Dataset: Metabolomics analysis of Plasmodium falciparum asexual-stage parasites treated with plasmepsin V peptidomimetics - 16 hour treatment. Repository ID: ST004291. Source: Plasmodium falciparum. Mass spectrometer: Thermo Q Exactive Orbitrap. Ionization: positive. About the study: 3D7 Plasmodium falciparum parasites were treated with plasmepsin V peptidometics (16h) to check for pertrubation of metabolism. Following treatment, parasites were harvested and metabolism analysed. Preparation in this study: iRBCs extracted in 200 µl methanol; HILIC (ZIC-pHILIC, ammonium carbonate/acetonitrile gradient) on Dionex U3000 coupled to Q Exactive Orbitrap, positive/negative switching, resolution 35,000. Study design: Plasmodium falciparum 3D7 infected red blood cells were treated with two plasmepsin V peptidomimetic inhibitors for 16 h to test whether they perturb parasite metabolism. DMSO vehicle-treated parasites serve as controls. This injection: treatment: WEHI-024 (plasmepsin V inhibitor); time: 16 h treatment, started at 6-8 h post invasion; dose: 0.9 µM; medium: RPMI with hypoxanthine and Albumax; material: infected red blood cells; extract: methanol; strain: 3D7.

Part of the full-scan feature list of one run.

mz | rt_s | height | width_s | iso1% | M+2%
832.311 | 198 | 4.2e4 | 12 | - | -
658.773 | 199 | 1.4e5 | 127 | - | -
130.966 | 199 | 6.3e4 | 12 | - | -
118.086 | 199 | 6.0e4 | 9 | - | -
185.042 | 199 | 4.3e4 | 9 | - | -
927.284 | 199 | 4.3e4 | 9 | 91 | -
276.914 | 199 | 4.3e4 | 10 | - | -
158.154 | 199 | 3.8e4 | 9 | - | -
393.863 | 200 | 7.7e4 | 12 | - | -
717.830 | 200 | 6.6e4 | 66 | - | -
236.922 | 200 | 5.4e4 | 12 | - | -
177.091 | 200 | 5.1e4 | 16 | - | -
723.474 | 200 | 5.1e4 | 12 | - | -
497.855 | 200 | 4.6e4 | 11 | - | -
199.169 | 200 | 4.2e4 | 13 | - | -
804.753 | 200 | 4.1e4 | 7 | - | -
785.474 | 200 | 3.6e4 | 18 | - | -
1021.755 | 200 | 9.4e4 | 14 | - | -
1083.755 | 200 | 5.8e4 | 11 | - | -
1012.737 | 200 | 4.8e4 | 6 | - | -
539.846 | 200 | 4.6e4 | 9 | - | -
916.292 | 200 | 4.3e4 | 5 | - | -
759.320 | 200 | 4.1e4 | 27 | - | -
764.736 | 200 | 3.9e4 | 24 | - | -
682.517 | 200 | 3.7e4 | 12 | - | -
231.185 | 200 | 3.6e4 | 18 | - | -
275.913 | 201 | 6.3e4 | 92 | - | -
1273.702 | 201 | 5.1e4 | 8 | - | -
706.337 | 201 | 4.7e4 | 8 | - | -
349.265 | 201 | 3.6e4 | 7 | - | -
358.892 | 202 | 2.7e5 | 199 | - | -
128.936 | 202 | 1.1e5 | 9 | - | -
128.972 | 202 | 9.9e4 | 13 | - | -
340.190 | 202 | 6.7e4 | 13 | - | -
329.005 | 202 | 5.6e4 | 9 | - | -
227.138 | 202 | 5.6e4 | 12 | - | -
453.237 | 202 | 5.4e4 | 9 | - | -
340.338 | 202 | 5.4e4 | 8 | - | -
453.465 | 202 | 5.0e4 | 8 | - | -
227.218 | 202 | 4.5e4 | 8 | - | -
611.867 | 202 | 4.4e4 | 25 | - | -
707.809 | 202 | 3.8e4 | 15 | - | -
486.837 | 203 | 2.2e5 | 204 | - | -
843.301 | 203 | 7.3e4 | 7 | - | -
696.814 | 203 | 6.0e4 | 7 | - | -
1200.713 | 203 | 4.4e4 | 12 | - | -
274.898 | 203 | 3.6e4 | 30 | - | -
435.854 | 204 | 5.1e4 | 10 | - | -
969.776 | 204 | 5.1e4 | 12 | - | -
128.966 | 204 | 4.9e4 | 19 | - | -
352.754 | 204 | 4.7e4 | 14 | - | -
475.873 | 204 | 4.6e4 | 11 | - | -
748.328 | 204 | 4.4e4 | 9 | 75 | -
1116.732 | 204 | 4.3e4 | 5 | - | -
128.963 | 205 | 7.6e4 | 9 | - | -
1262.708 | 205 | 4.6e4 | 5 | - | -
218.110 | 205 | 3.7e4 | 10 | - | -
100.112 | 206 | 5.9e4 | 23 | - | -
517.865 | 207 | 5.6e4 | 15 | - | -
453.277 | 207 | 4.2e4 | 5 | - | -
1010.461 | 210 | 5.0e4 | 6 | - | -
251.164 | 211 | 8.1e4 | 5 | - | -
276.196 | 211 | 5.9e4 | 5 | - | -
815.482 | 211 | 4.0e4 | 6 | - | -
987.471 | 212 | 8.7e4 | 8 | - | -
841.496 | 212 | 7.0e4 | 9 | 81 | -
1008.451 | 212 | 6.4e4 | 4 | - | -
93.284 | 212 | 6.0e4 | 5 | - | -
748.496 | 213 | 1.2e5 | 6 | - | -
331.755 | 213 | 9.3e4 | 10 | - | -
791.482 | 213 | 8.2e4 | 8 | - | -
817.495 | 213 | 8.0e4 | 9 | - | -
193.095 | 213 | 6.0e4 | 7 | - | -
961.453 | 213 | 6.0e4 | 7 | - | -
85.172 | 213 | 4.3e4 | 4 | - | -
962.468 | 214 | 3.5e5 | 15 | - | -
904.500 | 214 | 3.4e5 | 16 | - | -
819.511 | 214 | 2.4e5 | 14 | 58 | -
793.494 | 214 | 2.1e5 | 11 | 42 | -
821.525 | 214 | 1.7e5 | 11 | 63 | -
984.451 | 214 | 1.7e5 | 8 | 60 | -
918.481 | 214 | 1.5e5 | 12 | - | -
906.515 | 214 | 1.1e5 | 10 | - | -
877.475 | 214 | 1.0e5 | 8 | - | -
1047.457 | 214 | 7.4e4 | 10 | - | -
383.217 | 214 | 7.1e4 | 17 | - | -
865.574 | 214 | 6.9e4 | 6 | - | -
97.609 | 214 | 5.1e4 | 9 | - | -
903.492 | 215 | 2.5e5 | 11 | - | -
855.492 | 215 | 1.7e5 | 13 | - | -
769.488 | 215 | 1.6e5 | 9 | - | -
988.483 | 215 | 1.4e5 | 13 | 54 | -
745.475 | 215 | 1.1e5 | 6 | - | -
771.573 | 215 | 5.8e4 | 6 | - | -
743.471 | 215 | 5.6e4 | 6 | - | -
88.063 | 215 | 4.8e4 | 7 | - | -
797.527 | 216 | 4.0e5 | 12 | 75 | -
795.511 | 216 | 1.7e5 | 11 | - | -
986.468 | 216 | 1.6e5 | 9 | - | -
599.496 | 216 | 1.5e5 | 7 | - | -
796.516 | 216 | 1.5e5 | 7 | - | -
848.538 | 216 | 1.3e5 | 9 | - | -
87.839 | 216 | 1.3e5 | 8 | - | -
723.490 | 216 | 1.2e5 | 7 | - | -
90.506 | 216 | 1.1e5 | 7 | - | -
725.510 | 216 | 1.1e5 | 6 | - | -
574.483 | 216 | 8.9e4 | 6 | - | -
622.484 | 216 | 7.3e4 | 7 | - | -
95.164 | 216 | 4.1e4 | 7 | - | -
799.540 | 216 | 3.2e5 | 12 | 71 | -
598.485 | 216 | 3.0e5 | 8 | - | -
1004.784 | 216 | 2.9e5 | 11 | - | -
92.725 | 216 | 2.8e5 | 13 | - | -
902.486 | 216 | 2.8e5 | 16 | - | -
1028.785 | 216 | 2.5e5 | 11 | 70 | -
93.173 | 216 | 2.3e5 | 11 | - | -
575.500 | 216 | 2.1e5 | 10 | 20 | -
1002.768 | 216 | 2.1e5 | 8 | 54 | -
747.493 | 216 | 2.1e5 | 11 | - | -
624.502 | 216 | 1.7e5 | 9 | - | -
1026.768 | 216 | 1.6e5 | 7 | 52 | -
92.836 | 216 | 1.5e5 | 9 | - | -
612.501 | 216 | 1.5e5 | 9 | - | -
695.460 | 216 | 1.3e5 | 12 | - | -
1046.450 | 216 | 1.3e5 | 9 | - | -
931.610 | 216 | 1.0e5 | 6 | - | -
761.516 | 216 | 9.1e4 | 4 | - | -
932.530 | 216 | 8.4e4 | 6 | - | -
93.397 | 216 | 8.0e4 | 7 | - | -
203.133 | 216 | 6.7e4 | 6 | - | -
721.475 | 216 | 5.5e4 | 8 | - | -
717.442 | 216 | 5.0e4 | 5 | - | -
340.237 | 216 | 4.4e4 | 5 | - | -
95.503 | 216 | 3.8e4 | 6 | - | -
88.287 | 216 | 3.7e4 | 6 | - | -
854.488 | 217 | 4.0e5 | 13 | - | -
690.504 | 217 | 3.8e5 | 12 | 49 | -
90.394 | 217 | 3.7e5 | 11 | - | -
882.603 | 217 | 3.5e5 | 8 | 42 | -
885.541 | 217 | 2.7e5 | 8 | 56 | -
880.587 | 217 | 2.7e5 | 10 | 49 | -
887.558 | 217 | 2.6e5 | 10 | 65 | -
627.531 | 217 | 2.5e5 | 10 | 53 | -
369.351 | 217 | 2.3e5 | 6 | - | -
714.505 | 217 | 2.3e5 | 11 | - | -
697.538 | 217 | 2.0e5 | 16 | - | -
902.572 | 217 | 1.9e5 | 7 | 53 | -
697.475 | 217 | 1.9e5 | 10 | - | -
782.494 | 217 | 1.6e5 | 6 | - | -
963.473 | 217 | 1.5e5 | 11 | - | -
93.060 | 217 | 1.5e5 | 10 | - | -
1056.816 | 217 | 1.3e5 | 10 | - | -
773.520 | 217 | 1.3e5 | 13 | - | -
625.513 | 217 | 1.2e5 | 8 | - | -
87.615 | 217 | 1.2e5 | 8 | - | -
93.284 | 217 | 1.2e5 | 9 | - | -
95.167 | 217 | 1.1e5 | 11 | - | -
1053.788 | 217 | 1.1e5 | 7 | - | -
770.495 | 217 | 1.0e5 | 8 | - | -
831.495 | 217 | 9.6e4 | 6 | - | -
92.501 | 217 | 4.0e4 | 6 | - | -
808.507 | 218 | 3.8e5 | 18 | 50 | -
884.533 | 218 | 3.0e5 | 11 | - | -
92.949 | 218 | 2.7e5 | 11 | - | -
826.560 | 218 | 2.4e5 | 13 | 66 | -
876.556 | 218 | 1.9e5 | 8 | - | -
601.516 | 218 | 1.8e5 | 9 | 52 | -
905.505 | 218 | 1.7e5 | 12 | - | -
90.279 | 218 | 1.7e5 | 8 | - | -
90.058 | 218 | 1.4e5 | 9 | - | -
1035.757 | 218 | 1.0e5 | 10 | - | -
1058.830 | 218 | 9.6e4 | 6 | - | -
653.546 | 218 | 9.5e4 | 8 | - | -
87.951 | 218 | 5.6e4 | 6 | - | -
87.727 | 218 | 4.6e4 | 6 | - | -
95.279 | 218 | 3.8e4 | 6 | - | -
806.491 | 219 | 2.4e5 | 14 | 49 | -
604.537 | 219 | 1.7e5 | 13 | - | -
876.470 | 219 | 1.7e5 | 12 | - | -
87.839 | 219 | 1.4e5 | 6 | - | -
828.471 | 219 | 1.1e5 | 11 | - | -
250.118 | 219 | 1.1e5 | 4 | - | -
95.615 | 219 | 4.6e4 | 8 | - | -
905.591 | 220 | 3.7e5 | 11 | 69 | -
647.458 | 220 | 1.8e5 | 6 | - | -
641.302 | 220 | 1.5e5 | 11 | - | -
626.520 | 220 | 1.1e5 | 6 | - | -
669.333 | 221 | 3.7e5 | 6 | - | -
608.524 | 221 | 3.5e5 | 7 | - | -
584.525 | 221 | 2.7e5 | 4 | - | -
854.570 | 221 | 2.3e5 | 11 | - | -
725.395 | 221 | 2.2e5 | 5 | - | -
313.274 | 221 | 2.1e5 | 6 | - | -
931.524 | 221 | 1.9e5 | 11 | - | -
626.570 | 221 | 1.7e5 | 6 | - | -
715.508 | 221 | 1.6e5 | 9 | - | -
85.172 | 221 | 7.2e4 | 8 | - | -
643.526 | 222 | 3.8e5 | 8 | - | -
697.363 | 222 | 3.4e5 | 6 | - | -
775.540 | 222 | 3.0e5 | 9 | - | -
772.516 | 222 | 2.8e5 | 13 | - | -
933.777 | 222 | 2.8e5 | 6 | - | -
684.553 | 222 | 2.7e5 | 6 | - | -
620.596 | 222 | 2.5e5 | 6 | 42 | -
87.063 | 222 | 2.5e5 | 3 | - | -
645.541 | 222 | 2.4e5 | 4 | - | -
87.286 | 222 | 1.9e5 | 5 | - | -
598.539 | 222 | 1.9e5 | 5 | - | -
586.539 | 223 | 4.0e5 | 6 | - | -
87.735 | 223 | 3.8e5 | 4 | - | -
610.182 | 223 | 1.4e5 | 9 | - | -
641.509 | 224 | 3.3e5 | 10 | - | -
90.176 | 224 | 8.6e4 | 5 | - | -
828.548 | 225 | 3.9e5 | 6 | - | -
663.452 | 225 | 3.2e5 | 8 | - | -
647.615 | 226 | 4.0e5 | 9 | - | -
195.101 | 226 | 1.1e5 | 5 | - | -
87.846 | 227 | 1.1e5 | 4 | - | -
92.957 | 227 | 1.0e5 | 13 | - | -
748.520 | 228 | 3.1e5 | 16 | - | -
86.949 | 228 | 2.5e5 | 23 | - | -
89.954 | 228 | 2.2e5 | 16 | - | -
184.066 | 228 | 2.0e5 | 43 | - | -
128.949 | 228 | 1.9e5 | 10 | - | -
89.618 | 229 | 3.1e5 | 5 | - | -
90.290 | 229 | 1.7e5 | 18 | - | -
92.733 | 229 | 1.2e5 | 17 | - | -
86.066 | 229 | 1.2e5 | 18 | - | -
86.727 | 230 | 2.4e5 | 15 | - | -
189.891 | 230 | 1.6e5 | 18 | - | -
89.730 | 230 | 1.6e5 | 15 | - | -
90.409 | 231 | 1.8e5 | 8 | - | -
815.629 | 232 | 3.7e5 | 14 | - | -
189.640 | 233 | 1.5e5 | 5 | - | -
619.091 | 234 | 3.9e5 | 13 | - | -
757.617 | 234 | 2.9e5 | 34 | - | -
90.409 | 236 | 4.0e5 | 5 | - | -
737.575 | 237 | 4.0e5 | 12 | - | -
637.395 | 237 | 3.8e5 | 7 | - | -
658.316 | 238 | 3.6e5 | 5 | - | -
698.536 | 238 | 3.6e5 | 7 | - | -
665.865 | 238 | 2.9e5 | 13 | - | -
86.727 | 238 | 1.5e5 | 30 | - | -
279.159 | 239 | 3.9e5 | 18 | - | -
654.512 | 239 | 3.9e5 | 8 | - | -
87.063 | 240 | 3.8e5 | 17 | - | -
339.345 | 240 | 3.7e5 | 6 | - | -
809.650 | 240 | 2.4e5 | 11 | - | -
623.890 | 241 | 3.8e5 | 7 | - | -
660.324 | 241 | 3.6e5 | 6 | - | -
748.522 | 241 | 2.6e5 | 18 | - | -
758.917 | 241 | 2.4e5 | 9 | - | -
651.744 | 241 | 1.6e5 | 12 | - | -
644.677 | 242 | 3.4e5 | 10 | - | -
644.408 | 242 | 3.1e5 | 8 | - | -
791.117 | 242 | 1.6e5 | 10 | - | -
651.634 | 243 | 2.5e5 | 12 | - | -
657.134 | 243 | 1.3e5 | 7 | - | -
754.248 | 244 | 4.0e5 | 11 | - | -
670.977 | 244 | 3.6e5 | 11 | 71 | -
733.613 | 244 | 2.6e5 | 19 | - | -
646.627 | 245 | 3.4e5 | 9 | - | -
627.994 | 245 | 3.4e5 | 11 | - | -
757.972 | 245 | 3.4e5 | 5 | - | -
620.301 | 245 | 3.2e5 | 6 | - | -
780.236 | 245 | 3.1e5 | 11 | - | -
616.298 | 245 | 2.9e5 | 7 | - | -
637.106 | 245 | 2.7e5 | 8 | - | -
706.840 | 245 | 2.5e5 | 6 | - | -
719.895 | 246 | 3.6e5 | 15 | - | -
741.718 | 246 | 3.4e5 | 6 | - | -
667.917 | 247 | 2.8e5 | 8 | - | -
640.952 | 247 | 2.0e5 | 7 | - | -
347.160 | 247 | 1.4e5 | 5 | - | -
774.859 | 248 | 3.8e5 | 6 | - | -
835.017 | 248 | 3.3e5 | 6 | - | -
660.235 | 248 | 3.3e5 | 8 | - | -
184.074 | 248 | 2.5e5 | 50 | - | -
749.584 | 249 | 3.8e5 | 9 | - | -
710.223 | 249 | 3.4e5 | 8 | - | -
739.571 | 249 | 3.2e5 | 5 | - | -
800.670 | 249 | 3.5e5 | 14 | - | -
680.331 | 249 | 3.5e5 | 7 | - | -
90.520 | 249 | 2.6e5 | 17 | - | -
87.735 | 250 | 3.2e5 | 5 | - | -
768.599 | 250 | 2.6e5 | 9 | - | -
645.905 | 251 | 3.0e5 | 6 | - | -
87.511 | 252 | 3.4e5 | 7 | - | -
208.097 | 252 | 3.4e5 | 7 | - | -
830.561 | 252 | 3.0e5 | 8 | - | -
620.483 | 252 | 3.0e5 | 4 | - | -
796.576 | 252 | 2.5e5 | 6 | - | -
768.924 | 252 | 2.4e5 | 7 | - | -
882.689 | 252 | 1.2e5 | 8 | - | -
614.387 | 254 | 3.7e5 | 6 | - | -
90.520 | 254 | 2.5e5 | 30 | - | -
329.149 | 254 | 2.3e5 | 22 | - | -
223.096 | 254 | 1.3e5 | 9 | - | -
685.029 | 255 | 3.9e5 | 11 | - | -
623.093 | 255 | 3.7e5 | 5 | - | -
282.279 | 255 | 3.1e5 | 12 | - | -
449.344 | 255 | 2.7e5 | 7 | - | -
833.582 | 255 | 1.9e5 | 14 | - | -
627.497 | 256 | 3.2e5 | 6 | - | -
149.023 | 256 | 3.0e5 | 18 | - | -
796.623 | 256 | 2.6e5 | 14 | - | -
666.199 | 256 | 2.5e5 | 7 | - | -
502.291 | 256 | 2.3e5 | 17 | - | -
664.327 | 257 | 2.7e5 | 6 | - | -
422.325 | 258 | 3.7e5 | 18 | - | -
631.998 | 258 | 2.7e5 | 9 | - | -
640.222 | 258 | 2.6e5 | 7 | - | -
707.043 | 258 | 2.5e5 | 6 | - | -
706.588 | 259 | 3.0e5 | 21 | - | -
300.107 | 259 | 2.6e5 | 6 | - | -
651.186 | 259 | 2.1e5 | 11 | - | -
568.335 | 260 | 3.6e5 | 15 | - | -
229.141 | 260 | 2.7e5 | 8 | - | -
830.563 | 260 | 2.3e5 | 24 | - | -
480.213 | 260 | 2.1e5 | 6 | - | -
542.322 | 260 | 2.0e5 | 13 | - | -
645.205 | 260 | 1.9e5 | 6 | - | -
620.302 | 260 | 1.7e5 | 11 | - | -
649.710 | 261 | 4.0e5 | 6 | - | -
252.180 | 261 | 3.0e5 | 6 | - | -
208.162 | 261 | 2.0e5 | 12 | - | -
785.485 | 261 | 9.9e4 | 11 | - | -
658.915 | 261 | 3.7e5 | 6 | - | -
671.922 | 261 | 2.9e5 | 8 | - | -
300.289 | 261 | 2.2e5 | 17 | - | -
776.612 | 261 | 2.2e5 | 8 | - | -
627.597 | 261 | 2.1e5 | 6 | - | -
331.254 | 261 | 1.1e5 | 6 | - | -
235.154 | 262 | 2.8e5 | 7 | - | -
286.128 | 262 | 1.2e5 | 6 | - | -
718.590 | 262 | 1.1e5 | 8 | - | -
228.196 | 262 | 1.1e5 | 19 | - | -
481.348 | 262 | 1.0e5 | 10 | - | -
644.407 | 263 | 3.4e5 | 6 | - | -
510.392 | 263 | 3.0e5 | 12 | - | -
480.310 | 263 | 2.3e5 | 11 | - | -
85.028 | 263 | 1.3e5 | 15 | - | -
800.669 | 264 | 3.2e5 | 5 | - | -
412.341 | 264 | 2.7e5 | 7 | - | -
802.686 | 264 | 2.5e5 | 10 | - | -
234.133 | 264 | 2.0e5 | 18 | - | -
90.066 | 264 | 1.9e5 | 6 | - | -
508.375 | 264 | 1.8e5 | 11 | - | -
244.190 | 264 | 1.1e5 | 10 | - | -
494.358 | 264 | 1.1e5 | 4 | - | -
835.528 | 264 | 1.1e5 | 6 | - | -
748.522 | 264 | 8.0e4 | 6 | - | -
87.294 | 264 | 5.0e4 | 11 | - | -
210.112 | 265 | 2.1e5 | 11 | - | -
87.063 | 265 | 1.9e5 | 7 | - | -
405.166 | 265 | 1.8e5 | 5 | - | -
85.026 | 265 | 1.6e5 | 19 | - | -
791.547 | 265 | 9.2e4 | 6 | - | -
482.360 | 266 | 3.9e5 | 15 | - | -
482.323 | 266 | 3.0e5 | 12 | - | -
794.561 | 266 | 2.9e5 | 17 | - | -
727.562 | 266 | 2.5e5 | 11 | - | -
788.532 | 266 | 1.8e5 | 24 | - | -
640.803 | 266 | 1.3e5 | 8 | - | -
548.360 | 266 | 7.8e4 | 10 | - | -
360.324 | 266 | 6.8e4 | 6 | - | -
540.303 | 267 | 2.9e5 | 15 | - | -
494.323 | 267 | 1.8e5 | 4 | - | -
383.330 | 267 | 7.8e4 | 6 | - | -
744.592 | 268 | 3.8e5 | 14 | - | -
809.650 | 268 | 3.1e5 | 34 | - | -
333.144 | 268 | 3.0e5 | 9 | - | -
337.115 | 268 | 2.4e5 | 6 | - | -
355.126 | 268 | 2.3e5 | 6 | - | -
794.609 | 268 | 2.1e5 | 11 | - | -
836.535 | 268 | 1.6e5 | 9 | - | -
721.551 | 268 | 9.0e4 | 6 | - | -
300.108 | 269 | 3.1e5 | 6 | - | -
828.550 | 269 | 2.1e5 | 6 | - | -
833.581 | 269 | 2.1e5 | 13 | - | -
301.118 | 269 | 1.9e5 | 6 | - | -
637.000 | 269 | 1.8e5 | 8 | - | -
454.294 | 269 | 1.6e5 | 12 | - | -
552.811 | 269 | 1.0e5 | 9 | - | -
488.309 | 269 | 6.8e4 | 6 | - | -
240.086 | 270 | 3.1e5 | 5 | - | -
90.066 | 270 | 2.0e5 | 8 | - | -
152.070 | 270 | 8.5e4 | 13 | - | -
468.309 | 270 | 7.3e4 | 6 | - | -
467.332 | 271 | 2.0e5 | 10 | - | -
452.312 | 271 | 1.4e5 | 6 | - | -
158.154 | 271 | 7.1e4 | 10 | - | -
87.176 | 272 | 2.0e5 | 4 | - | -
774.537 | 272 | 2.0e5 | 23 | - | -
432.280 | 273 | 2.2e5 | 4 | - | -
277.229 | 273 | 2.1e5 | 9 | - | -
645.306 | 273 | 1.8e5 | 6 | - | -
646.609 | 273 | 1.1e5 | 6 | - | -
288.289 | 273 | 3.6e5 | 15 | - | -
807.635 | 273 | 1.6e5 | 11 | - | -
